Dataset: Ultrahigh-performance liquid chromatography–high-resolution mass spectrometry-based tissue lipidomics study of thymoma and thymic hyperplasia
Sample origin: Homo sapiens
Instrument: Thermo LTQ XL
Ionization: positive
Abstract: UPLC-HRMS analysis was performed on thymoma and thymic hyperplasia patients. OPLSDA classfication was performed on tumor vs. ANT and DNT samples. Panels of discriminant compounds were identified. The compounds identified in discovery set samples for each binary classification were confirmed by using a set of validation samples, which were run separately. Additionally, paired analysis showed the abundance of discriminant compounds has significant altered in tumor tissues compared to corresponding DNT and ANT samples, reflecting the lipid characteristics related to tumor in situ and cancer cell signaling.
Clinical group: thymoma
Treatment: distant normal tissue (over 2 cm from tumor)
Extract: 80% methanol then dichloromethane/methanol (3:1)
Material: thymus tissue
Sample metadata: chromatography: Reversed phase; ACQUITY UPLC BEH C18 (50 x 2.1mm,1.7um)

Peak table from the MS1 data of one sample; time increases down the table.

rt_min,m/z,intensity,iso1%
7.83,838.556,5.6e3,-
7.85,796.581,1.6e4,59
7.85,692.556,1.3e4,-
7.86,196.741,8.1e3,-
7.86,813.543,6.0e3,-
7.88,774.599,6.8e4,38
7.88,196.154,4.5e3,-
7.90,768.573,1.3e4,43
7.90,740.543,1.2e4,-
7.90,661.641,7.5e3,-
7.92,568.526,1.3e4,33
7.92,568.599,1.2e4,47
7.92,568.606,9.9e3,40
7.92,568.636,6.6e3,-
7.92,610.137,5.5e3,-
7.92,568.487,4.2e3,-
7.92,198.642,3.3e3,-
7.93,610.206,1.3e4,58
7.93,569.589,1.2e4,-
7.93,610.165,1.1e4,60
7.93,610.153,9.1e3,47
7.93,639.213,6.9e3,-
7.93,198.639,4.5e3,-
7.95,615.175,8.5e3,31
7.95,640.209,5.0e3,37
7.95,668.595,4.1e3,45
7.95,171.185,3.2e3,-
7.97,741.546,6.1e3,-
7.97,142.143,5.4e3,-
7.97,750.540,4.7e3,40
7.97,613.195,4.6e3,-
7.97,693.559,4.3e3,-
7.97,794.532,3.9e3,-
7.98,766.536,4.9e4,38
7.98,638.212,2.2e4,-
7.98,568.534,1.4e4,41
7.98,568.618,6.8e3,34
7.98,568.512,6.8e3,-
7.98,632.606,5.4e3,-
7.98,568.506,5.3e3,-
8.00,800.613,1.1e4,60
8.00,568.611,6.3e3,-
8.00,218.211,3.8e3,-
8.00,569.505,3.4e3,-
8.00,568.650,3.4e3,-
8.00,634.537,3.2e3,-
8.02,612.198,5.4e3,-
8.03,906.255,3.3e3,-
8.05,584.522,1.3e4,34
8.07,756.551,2.3e4,46
8.07,718.571,1.3e4,36
8.07,782.566,1.2e4,-
8.09,556.491,4.9e3,-
8.10,794.604,6.4e4,41
8.10,742.570,8.7e3,-
8.12,660.638,1.8e4,-
8.12,196.742,6.7e3,-
8.12,502.290,3.4e3,33
8.14,783.569,4.9e3,-
8.14,378.999,3.9e3,-
8.16,141.113,1.6e4,-
8.16,743.574,4.7e3,-
8.16,120.065,3.5e3,-
8.18,324.216,3.1e4,-
8.18,523.598,3.9e3,-
8.21,117.138,5.5e4,6
8.21,250.956,3.0e4,-
8.21,111.091,2.6e4,-
8.21,104.106,2.2e4,-
8.21,195.122,1.8e4,-
8.21,600.517,7.8e3,60
8.21,218.138,5.4e3,-
8.23,522.595,1.2e4,-
8.23,240.180,5.4e3,-
8.23,275.277,5.1e3,-
8.23,725.528,3.5e3,-
8.23,143.081,3.4e3,-
8.25,522.522,3.3e3,-
8.27,115.122,2.9e4,-
8.27,100.111,2.1e4,-
8.27,294.981,6.2e3,-
8.28,724.524,6.3e3,-
8.28,604.578,3.7e3,-
8.32,196.740,8.9e3,-
8.36,811.601,1.5e4,31
8.37,798.597,6.1e3,-
8.37,268.300,6.1e3,-
8.37,125.985,4.1e3,-
8.41,711.518,3.7e4,11
8.41,680.455,1.8e4,37
8.41,738.546,1.4e4,-
8.41,708.571,7.5e3,56
8.41,273.493,7.1e3,-
8.41,708.411,5.8e3,-
8.41,680.537,5.1e3,46
8.41,708.603,4.9e3,44
8.41,429.357,4.3e3,-
8.41,680.567,3.2e3,-
8.42,708.488,2.8e4,47
8.42,708.538,2.6e4,33
8.42,731.488,1.9e4,-
8.42,709.540,1.2e4,33
8.42,708.466,1.1e4,50
8.42,196.742,9.5e3,-
8.42,708.560,9.0e3,-
8.42,551.306,8.2e3,-
8.42,607.369,7.9e3,-
8.42,708.454,6.9e3,-
8.42,708.445,6.9e3,-
8.42,198.631,6.7e3,-
8.42,680.526,5.6e3,-
8.42,495.224,5.3e3,-
8.42,708.422,5.1e3,-
8.42,724.504,4.0e3,-
8.42,744.609,3.4e3,-
8.44,152.331,2.9e4,-
8.44,685.433,2.1e4,44
8.44,721.503,7.4e3,-
8.44,198.633,7.3e3,-
8.44,701.408,6.9e3,34
8.44,754.534,6.9e3,52
8.44,779.581,5.1e3,51
8.44,694.494,3.5e3,-
8.44,496.239,3.3e3,-
8.46,737.544,8.0e4,-
8.46,152.443,2.6e4,-
8.46,177.130,6.0e3,-
8.46,736.503,4.7e3,42
8.46,170.122,4.2e3,-
8.46,152.554,3.7e3,-
8.46,775.551,3.6e3,-
8.47,764.572,4.3e4,45
8.47,478.291,1.7e4,31
8.47,734.525,1.2e4,61
8.47,807.613,1.1e4,63
8.47,659.542,9.5e3,-
8.47,750.519,4.9e3,47
8.47,739.550,3.7e3,-
8.47,752.535,3.7e3,-
8.47,158.081,3.6e3,-
8.47,792.603,3.5e3,-
8.47,316.963,3.4e3,-
8.49,583.511,1.6e4,22
8.49,607.383,7.0e3,-
8.49,750.556,5.8e3,-
8.49,608.379,5.5e3,55
8.49,552.305,5.4e3,34
8.49,836.616,5.4e3,-
8.49,722.523,5.3e3,-
8.51,708.552,8.6e3,47
8.51,709.558,4.3e3,-
8.51,608.370,4.2e3,-
8.51,708.610,4.1e3,-
8.51,777.566,4.1e3,-
8.51,765.560,4.0e3,-
8.51,495.241,3.9e3,-
8.51,709.456,3.9e3,-
8.51,496.229,3.4e3,-
8.51,618.285,3.3e3,-
8.52,680.514,5.3e3,-
8.52,778.572,3.3e3,-
8.52,708.415,3.3e3,-
8.54,582.508,5.5e4,-
8.54,151.061,6.6e3,-
8.54,551.289,5.6e3,-
8.54,719.603,3.6e3,-
8.56,198.628,3.2e3,-
8.57,610.539,3.5e4,32
8.57,658.539,2.3e4,-
8.57,686.570,1.2e4,44
8.57,551.298,1.1e4,-
8.59,196.742,7.8e3,-
8.59,708.464,7.2e3,-
8.59,708.577,5.5e3,-
8.59,231.116,5.2e3,-
8.59,152.070,3.5e3,-
8.61,684.554,2.1e4,44
8.61,131.117,3.7e3,-
8.62,712.585,1.6e4,60
8.64,727.544,4.7e3,-
8.68,436.341,5.2e4,-
8.68,324.216,2.3e4,-
8.68,613.478,5.3e3,41
8.69,117.138,4.8e4,-
8.69,726.542,9.0e3,-
8.73,700.526,1.7e4,41
8.73,752.555,1.0e4,44
8.73,437.344,9.3e3,-
8.75,520.506,6.6e3,44
8.75,734.673,6.0e3,-
8.78,583.576,5.7e4,26
8.78,734.528,1.9e4,42
8.78,750.596,8.2e3,53
8.78,734.650,6.9e3,48
8.78,640.621,5.9e3,51
8.78,734.695,5.4e3,-
8.78,734.437,5.2e3,-
8.78,735.438,4.3e3,-
8.80,734.620,1.5e4,40
8.80,851.540,4.5e3,-
8.80,734.720,3.5e3,-
8.82,756.549,2.6e4,36
8.82,734.635,1.8e4,-
8.82,918.521,5.2e3,38
8.83,735.550,2.7e4,-
8.83,731.640,6.2e3,-
8.83,734.857,4.1e3,-
8.85,850.534,1.0e4,-
8.85,183.645,9.1e3,-
8.85,735.506,7.4e3,-
8.85,801.565,4.6e3,-
8.85,183.895,4.1e3,-
8.85,759.066,3.5e3,-
8.85,736.890,3.4e3,-
8.87,814.556,1.1e4,-
8.87,196.742,9.8e3,-
8.87,429.357,3.9e3,-
8.87,822.541,3.2e3,-
8.88,734.517,1.3e4,-
8.88,734.688,6.7e3,-
8.90,792.551,6.3e4,41
8.90,718.574,8.9e3,47
8.90,186.854,4.0e3,-
8.92,734.538,3.5e4,41
8.92,761.625,2.0e4,-
8.92,730.538,1.2e4,45
8.92,877.553,7.8e3,-
8.92,760.818,5.0e3,-
8.92,151.061,5.0e3,-
8.92,735.508,4.6e3,-
8.92,890.527,3.8e3,-
8.93,760.551,5.1e4,55
8.93,734.592,3.7e4,-
8.93,760.493,1.4e4,54
8.93,763.608,8.4e3,-
8.93,760.421,8.1e3,-
8.93,734.665,7.3e3,-
8.93,731.628,6.4e3,-
8.93,731.539,4.7e3,-
8.93,761.444,4.3e3,-
8.93,760.211,3.8e3,-
8.93,174.127,3.3e3,-
8.93,757.559,3.3e3,-
8.95,760.687,1.8e4,42
8.95,760.477,1.5e4,49
8.95,734.526,1.1e4,-
8.95,815.559,6.4e3,39
8.97,782.564,4.0e4,41
8.97,190.148,1.5e4,-
8.97,761.511,1.2e4,-
8.97,564.533,1.2e4,-
8.97,768.549,6.1e3,56
8.97,760.884,5.9e3,84
8.97,760.296,5.7e3,98
8.97,771.574,5.3e3,87
8.97,760.278,5.2e3,119
8.97,760.832,5.1e3,-
8.97,198.638,5.0e3,-
8.97,760.913,4.5e3,102
8.97,198.639,4.4e3,-
8.97,760.357,4.4e3,129
8.97,878.557,4.1e3,-
8.97,760.338,4.1e3,106
8.97,945.540,4.0e3,-
8.97,172.096,3.9e3,-
8.98,283.741,1.1e4,-
8.98,966.096,7.1e3,-
8.98,190.399,6.3e3,-
8.98,798.537,6.1e3,51
8.98,916.543,5.8e3,-
8.98,760.370,5.7e3,189
8.98,761.464,5.4e3,-
8.98,760.289,4.5e3,150
8.98,763.028,4.3e3,47
8.98,760.975,4.1e3,-
8.98,760.195,3.8e3,74
8.98,760.999,3.6e3,-
8.98,810.520,3.6e3,-
8.98,760.269,3.4e3,-
9.00,876.550,1.5e4,-
9.00,196.743,1.2e4,-
9.00,810.563,7.5e3,-
9.00,706.573,6.9e3,-
9.00,759.582,5.6e3,-
9.00,832.578,5.2e3,52
9.00,810.549,4.6e3,-
9.00,190.274,4.5e3,-
9.00,760.932,3.8e3,137
9.00,761.202,3.7e3,129
9.00,760.921,3.6e3,130
9.00,760.252,3.2e3,-
9.01,760.558,5.2e4,64
9.01,760.516,2.8e4,51
9.01,760.648,2.6e4,51
9.01,760.678,1.3e4,58
9.01,761.664,9.5e3,-
9.01,760.754,8.3e3,49
9.01,838.620,7.8e3,-
9.01,848.555,7.0e3,49
9.01,198.631,6.7e3,-
9.01,761.749,4.6e3,-
9.01,760.318,4.4e3,95
9.01,565.536,4.4e3,-
9.01,795.562,4.3e3,-
9.01,761.396,4.3e3,94
9.01,198.627,4.0e3,-
9.01,761.355,3.5e3,137
9.03,760.631,2.5e4,45
9.03,760.533,2.3e4,56
9.03,760.671,1.7e4,44
9.03,760.503,1.7e4,51
9.03,760.696,1.5e4,32
9.03,760.466,1.0e4,-
9.03,196.740,8.0e3,-
9.03,760.870,5.6e3,89
9.03,761.456,5.1e3,-
9.03,760.347,5.1e3,90
9.03,760.308,4.8e3,-
9.03,609.591,4.5e3,-
9.03,663.592,4.2e3,-
9.05,760.485,1.2e4,-
9.05,273.493,8.6e3,-
9.05,198.633,7.8e3,-
9.05,734.541,7.4e3,-
9.05,944.538,6.3e3,-
9.05,760.761,5.9e3,-
9.06,836.613,6.6e4,39
9.06,196.745,1.3e4,-
9.06,198.636,8.3e3,-
9.06,734.607,7.5e3,-
9.06,794.527,5.1e3,-
9.06,760.390,4.7e3,-
9.06,761.447,4.6e3,-
9.06,707.577,3.8e3,-
9.08,760.612,4.3e4,-
9.08,786.624,1.0e4,-
9.08,810.628,9.3e3,-
9.08,783.634,7.3e3,55
9.08,811.577,5.3e3,-
9.08,635.521,4.0e3,-
9.08,760.326,3.6e3,117
9.08,784.585,3.4e3,-
9.08,796.617,3.2e3,-
9.10,757.622,7.5e4,42
9.10,655.468,1.3e4,-
9.10,640.497,8.7e3,26
9.10,811.646,4.2e3,-
9.11,760.453,5.9e3,-
9.11,758.220,3.4e3,-
9.13,810.569,6.8e3,-
9.13,760.476,5.0e3,-
9.14,639.493,2.0e4,-
9.14,196.740,8.0e3,-
9.14,786.640,6.4e3,-
9.14,634.514,6.0e3,-
9.14,690.600,3.9e3,-
9.16,702.542,6.5e3,56
9.16,759.571,4.8e3,-
9.16,656.471,4.4e3,-
9.18,761.546,3.4e3,-
9.20,196.743,9.9e3,-
9.20,228.195,3.7e3,-
9.20,620.595,3.5e3,59
9.20,747.572,3.5e3,-
9.21,582.579,1.1e4,43
9.21,550.626,7.1e3,-
9.23,809.650,1.1e4,43
9.23,566.549,8.5e3,-
9.23,827.623,4.0e3,-
9.25,145.169,7.9e4,-
9.25,636.555,2.8e4,37
9.25,746.567,6.9e3,-
9.30,600.517,3.9e3,-
9.34,736.540,3.9e3,-
9.42,786.522,1.5e4,49
9.44,786.532,2.2e4,-
9.44,786.446,9.1e3,-
9.44,814.619,8.4e3,-
9.44,787.751,4.0e3,-
9.46,582.591,1.1e4,38
9.46,198.636,5.3e3,-
9.46,787.498,4.8e3,-
9.46,786.878,3.6e3,-
9.46,806.073,3.4e3,-
9.47,786.577,7.5e4,47
9.47,786.636,7.3e4,26
9.47,786.559,4.8e4,53
9.47,787.638,3.4e4,32
9.47,902.566,1.7e4,60
9.47,786.321,5.3e3,-
9.47,786.226,3.3e3,-
9.49,808.579,4.6e4,-
9.49,102.091,4.1e4,-
9.49,813.616,3.3e4,-
9.49,787.671,1.3e4,42
9.49,692.520,1.0e4,33
9.49,874.571,6.2e3,-
9.49,592.564,6.1e3,48
9.49,790.626,5.9e3,-
9.49,652.548,5.1e3,43
